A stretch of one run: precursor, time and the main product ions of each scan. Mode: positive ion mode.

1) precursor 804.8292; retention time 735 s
strong (>30%): 146.117
medium (5-30%): 147.120 158.966 226.950 362.930 430.912 498.895 566.890 634.878
weak (<5%): 139.125 210.977 228.958 263.111 279.212 294.934 437.386 454.254 591.516 666.808 702.856 710.374 735.485

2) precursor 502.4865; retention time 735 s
strong (>30%): 158.964 226.952 227.954 228.953 500.521
medium (5-30%): 184.883 227.202 259.041 265.949 296.967 302.989 320.873 362.930 388.848 388.915 390.856 437.159 457.035 474.820 499.311 499.345 499.431

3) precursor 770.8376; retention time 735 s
strong (>30%): 226.953 362.928 430.914 498.906 566.891
medium (5-30%): 90.971 158.963 222.083 227.955 228.955 294.942 430.807 473.074 498.953 499.910 544.367 558.886 567.896 625.849 634.877 702.860 735.140

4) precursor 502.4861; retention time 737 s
strong (>30%): 158.977 172.112 184.890 217.108 226.952 227.949 230.926 294.930 320.871 388.844 390.860 433.265 434.898 485.286 497.050 498.688 500.468 500.515
medium (5-30%): 301.175 459.019

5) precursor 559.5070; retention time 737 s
strong (>30%): 137.131 158.956 187.151 200.953 226.954 277.129 287.000 299.969 326.872 352.898 362.933 422.867 430.913 445.900 446.291 516.377 526.822 527.366 550.715 556.564 557.376 557.450

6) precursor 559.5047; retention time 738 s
strong (>30%): 158.961 216.919 226.948 227.957 316.179 320.205 328.853 352.904 392.351 444.801 459.416 519.322 555.870 556.833 557.083 557.370 557.454

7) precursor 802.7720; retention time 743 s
strong (>30%): 226.951
medium (5-30%): 146.119 158.963 228.959 243.957 294.939 294.976 320.864 362.926 430.914 463.861 468.377 483.925 496.936 498.901 515.881 566.885 634.889 702.893 799.712 800.655 800.745

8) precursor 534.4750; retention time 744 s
strong (>30%): 226.949 531.528 532.360
medium (5-30%): 158.965 228.962 242.937 256.266 262.255 265.964 282.275 284.297 294.939 362.924 366.409 430.916 471.787 498.313 500.482 504.320 531.347 531.432 532.546

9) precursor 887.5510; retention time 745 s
strong (>30%): 226.951 591.259 592.256 609.271 885.553
medium (5-30%): 158.965 362.928 430.913 521.265 531.241 548.244 549.245 559.231 575.268 583.882 608.258 610.278 611.268 634.886 770.846 870.532 884.682

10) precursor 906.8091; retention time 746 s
strong (>30%): 226.953 362.926 631.245 634.881 770.867
medium (5-30%): 158.963 430.908 473.242 499.905 520.239 556.243 575.259 581.216 635.869 640.979 661.296 702.863 703.335 736.887 804.818 903.555 904.557

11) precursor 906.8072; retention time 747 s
strong (>30%): 226.950 362.925
medium (5-30%): 158.963 226.995 228.956 430.909 498.901 520.243 537.230 556.240 566.894 582.256 631.253 634.867 635.279 638.866 702.858 703.861 770.846 838.844 903.555 904.567

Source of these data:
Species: Cyanobacteria
Instrument: maXis
Preparation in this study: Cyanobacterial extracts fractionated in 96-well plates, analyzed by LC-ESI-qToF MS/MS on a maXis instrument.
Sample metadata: method: LC-ESI-qToF MS/MS, maXis
Project: Cyanobacteria
